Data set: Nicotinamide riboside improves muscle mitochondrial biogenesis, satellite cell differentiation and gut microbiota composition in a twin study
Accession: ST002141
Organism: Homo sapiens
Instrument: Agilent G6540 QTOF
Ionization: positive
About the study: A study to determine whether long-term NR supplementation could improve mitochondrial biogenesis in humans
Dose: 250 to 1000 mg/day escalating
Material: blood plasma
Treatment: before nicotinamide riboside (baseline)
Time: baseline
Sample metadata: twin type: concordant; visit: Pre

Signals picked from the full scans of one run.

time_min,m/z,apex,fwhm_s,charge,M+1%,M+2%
11.93,251.153,6.8e2,12,-,-,-
11.93,268.228,5.4e2,4,-,-,-
11.93,659.509,5.3e2,9,-,-,-
11.93,235.168,3.8e2,6,-,-,-
11.94,242.222,9.2e2,20,-,-,-
11.94,300.203,6.9e2,6,-,-,-
11.94,318.027,4.9e2,2,-,-,-
11.94,369.348,4.7e2,24,-,-,-
11.94,183.104,4.4e2,12,-,-,-
11.94,335.314,4.2e2,7,-,-,-
11.94,180.100,4.2e2,10,-,-,-
11.94,169.133,4.1e2,9,-,-,-
11.94,256.179,3.9e2,9,-,-,-
11.95,378.328,9.3e2,10,-,-,-
11.95,142.122,5.9e2,21,-,-,-
11.95,223.989,5.3e2,8,-,-,-
11.95,112.040,5.3e2,17,-,-,-
11.95,214.142,5.0e2,6,-,-,-
11.95,760.580,4.2e2,5,-,-,-
11.95,406.204,3.9e2,6,-,-,-
11.96,283.176,5.6e2,8,-,-,-
11.96,83.060,4.9e2,10,-,-,-
11.96,372.349,4.6e2,4,-,-,-
11.97,319.287,5.6e2,7,-,-,-
11.97,383.400,5.1e2,16,-,-,-
11.97,147.985,4.8e2,5,-,-,-
11.98,114.065,7.5e2,4,-,-,-
11.98,422.349,5.7e2,34,-,-,-
11.98,352.322,5.4e2,7,-,-,-
11.98,230.174,5.3e2,6,-,-,-
11.98,228.231,4.1e2,7,-,-,-
11.99,213.143,9.8e2,9,-,-,-
11.99,209.161,7.2e2,6,-,-,-
11.99,244.264,5.2e2,4,-,-,-
11.99,279.282,4.4e2,4,-,-,-
12.00,385.350,1.1e3,13,-,-,-
12.00,454.373,8.5e2,4,-,-,-
12.00,279.160,6.9e2,6,-,-,-
12.00,216.196,6.1e2,26,-,-,-
12.00,234.100,5.3e2,7,-,-,-
12.00,182.984,4.9e2,16,-,-,-
12.00,92.933,4.2e2,28,-,-,-
12.01,229.197,1.1e3,3,-,-,-
12.01,688.520,7.0e2,31,-,-,-
12.01,394.316,6.3e2,9,-,-,-
12.01,306.276,5.8e2,5,-,-,-
12.01,169.087,5.2e2,7,-,-,-
12.01,679.507,4.6e2,12,-,-,-
12.01,107.070,4.6e2,28,-,-,-
12.01,318.025,4.1e2,5,-,-,-
12.01,421.351,3.8e2,12,-,-,-
12.02,121.089,6.4e2,7,-,-,-
12.02,145.076,5.7e2,4,-,-,-
12.02,133.079,5.5e2,7,-,-,-
12.02,311.185,5.4e2,3,-,-,-
12.02,367.374,5.0e2,4,-,-,-
12.03,224.132,4.3e2,4,-,-,-
12.03,178.123,4.2e2,11,-,-,-
12.04,123.055,6.8e2,8,-,-,-
12.04,197.129,4.7e2,7,-,-,-
12.04,397.342,4.4e2,5,-,-,-
12.04,135.055,3.8e2,5,-,-,-
12.05,227.170,1.9e3,16,-,-,-
12.05,440.382,7.7e2,12,-,-,-
12.05,144.139,4.7e2,9,-,-,-
12.05,255.206,4.4e2,11,-,-,-
12.05,202.180,4.1e2,6,-,-,-
12.05,356.316,3.9e2,7,-,-,-
12.05,125.070,3.8e2,4,-,-,-
12.06,410.352,5.3e2,15,-,-,-
12.06,408.334,5.2e2,3,-,-,-
12.06,167.153,5.1e2,15,-,-,-
12.06,174.127,4.0e2,10,-,-,-
12.06,356.076,3.8e2,11,-,-,-
12.07,528.429,5.6e2,10,-,-,-
12.07,256.175,5.4e2,6,-,-,-
12.07,256.227,4.8e2,9,-,-,-
12.07,224.176,3.9e2,7,-,-,-
12.08,498.398,5.7e2,10,-,-,-
12.08,167.117,5.3e2,7,-,-,-
12.08,572.457,4.9e2,8,-,-,-
12.08,297.240,4.2e2,8,-,-,-
12.08,223.988,4.1e2,5,-,-,-
12.09,141.102,5.2e2,21,-,-,-
12.09,520.335,4.5e2,12,-,-,-
12.09,708.509,4.1e2,15,-,-,-
12.09,703.537,4.0e2,9,-,-,-
12.10,378.324,8.0e2,6,-,-,-
12.10,213.195,6.3e2,12,-,-,-
12.10,290.284,5.5e2,13,-,-,-
12.10,228.231,5.2e2,7,-,-,-
12.10,182.135,4.0e2,8,-,-,-
12.11,226.123,4.9e2,20,-,-,-
12.11,268.141,4.5e2,5,-,-,-
12.12,251.156,6.4e2,4,-,-,-
12.12,676.678,5.0e2,16,-,-,-
12.12,170.153,4.4e2,14,-,-,-
12.12,680.513,3.8e2,4,-,-,-
12.13,277.200,7.6e2,10,-,-,-
12.13,496.339,6.5e2,14,-,-,-
12.13,396.330,6.1e2,4,-,-,-
12.13,280.240,6.0e2,9,-,-,-
12.13,406.203,4.8e2,7,-,-,-
12.14,134.096,9.0e2,13,-,-,-
12.14,115.086,7.0e2,8,-,-,-
12.14,462.320,6.6e2,17,-,-,-
12.14,211.143,5.1e2,12,-,-,-
12.14,229.119,4.3e2,7,-,-,-
12.15,484.404,5.9e2,18,-,-,-
12.15,349.293,5.3e2,10,-,-,-
12.15,116.069,4.5e2,2,-,-,-
12.16,240.196,7.1e2,7,-,-,-
12.16,311.185,6.8e2,12,-,-,-
12.17,127.086,7.7e2,4,-,-,-
12.17,309.295,7.1e2,4,-,-,-
12.17,224.128,4.9e2,16,-,-,-
12.17,283.176,4.7e2,11,-,-,-
12.17,223.178,4.1e2,11,-,-,-
12.18,242.220,9.0e2,13,-,-,-
12.18,352.324,5.1e2,8,-,-,-
12.18,272.258,4.5e2,32,-,-,-
12.18,288.254,4.4e2,5,-,-,-
12.19,239.084,7.7e2,6,-,-,-
12.19,125.071,6.2e2,4,-,-,-
12.19,498.406,5.0e2,7,-,-,-
12.19,392.288,4.8e2,10,-,-,-
12.19,161.070,4.6e2,6,-,-,-
12.19,211.172,4.0e2,10,-,-,-
12.20,344.228,6.2e2,20,-,-,-
12.20,688.521,5.4e2,9,-,-,-
12.20,629.500,4.6e2,34,-,-,-
12.21,213.149,6.3e2,10,-,-,-
12.21,155.117,5.3e2,9,-,-,-
12.23,141.103,5.6e2,7,-,-,-
12.23,92.933,4.9e2,21,-,-,-
12.23,256.227,4.4e2,4,-,-,-
12.24,193.143,6.6e2,6,-,-,-
12.24,210.159,5.4e2,8,-,-,-
12.24,454.377,5.2e2,9,-,-,-
12.25,167.118,6.8e2,15,-,-,-
12.26,352.318,6.4e2,9,-,-,-
12.26,228.230,6.1e2,8,-,-,-
12.26,182.962,5.2e2,9,-,-,-
12.26,258.210,4.7e2,9,-,-,-
12.26,397.341,4.0e2,5,-,-,-
12.27,202.180,5.8e2,8,-,-,-
12.27,408.330,5.7e2,18,-,-,-
12.27,279.157,5.1e2,7,-,-,-
12.27,121.088,4.4e2,16,-,-,-
12.28,440.383,6.9e2,12,-,-,-
12.28,337.326,6.3e2,7,-,-,-
12.28,230.176,6.3e2,10,-,-,-
12.28,133.080,4.1e2,9,-,-,-
12.29,319.284,6.2e2,22,-,-,-
12.29,235.133,5.0e2,12,-,-,-
12.29,349.294,4.0e2,5,-,-,-
12.30,309.299,1.0e3,15,-,-,-
12.30,256.177,5.9e2,7,-,-,-
12.30,171.147,4.8e2,6,-,-,-
12.30,288.255,4.8e2,6,-,-,-
12.30,341.129,4.5e2,9,-,-,-
12.30,280.236,4.1e2,4,-,-,-
12.30,542.425,4.1e2,5,-,-,-
12.30,300.291,3.9e2,4,-,-,-
12.31,356.316,4.3e2,12,-,-,-
12.31,152.070,4.0e2,8,-,-,-
12.32,378.326,9.6e2,15,-,-,-
12.32,498.397,4.1e2,9,-,-,-
12.33,252.208,5.8e2,11,-,-,-
12.33,251.153,5.2e2,23,-,-,-
12.33,716.550,3.9e2,18,-,-,-
12.34,164.143,6.9e2,6,-,-,-
12.34,300.201,6.5e2,7,-,-,-
12.34,172.132,5.9e2,10,-,-,-
12.34,123.055,5.4e2,3,-,-,-
12.34,528.434,4.6e2,5,-,-,-
12.34,149.070,4.6e2,5,-,-,-
12.34,141.103,4.0e2,6,-,-,-
12.35,280.238,5.4e2,9,-,-,-
12.36,224.127,4.7e2,6,-,-,-
12.36,268.224,3.8e2,4,-,-,-
12.37,213.142,8.5e2,9,-,-,-
12.37,294.205,6.3e2,6,-,-,-
12.37,178.125,4.6e2,6,-,-,-
12.37,185.165,4.3e2,24,-,-,-
12.37,170.121,4.0e2,6,-,-,-
12.38,239.080,6.3e2,7,-,-,-
12.38,224.177,5.3e2,4,-,-,-
12.38,406.203,4.6e2,5,-,-,-
12.38,225.195,4.1e2,7,-,-,-
12.39,239.083,6.6e2,6,-,-,-
12.39,394.167,4.6e2,10,-,-,-
12.39,337.140,4.2e2,8,-,-,-
12.39,311.240,4.1e2,5,-,-,-
12.40,365.344,6.9e2,19,-,-,-
12.40,454.371,6.0e2,3,-,-,-
12.40,290.286,5.7e2,14,-,-,-
12.40,396.332,5.2e2,7,-,-,-
12.40,629.506,4.4e2,7,-,-,-
12.40,305.267,4.1e2,3,-,-,-
12.41,484.401,5.0e2,11,-,-,-
12.43,245.195,5.9e2,22,-,-,-
12.44,356.074,3.9e2,3,-,-,-
12.45,196.144,4.5e2,4,-,-,-
12.46,240.197,4.3e2,5,-,-,-
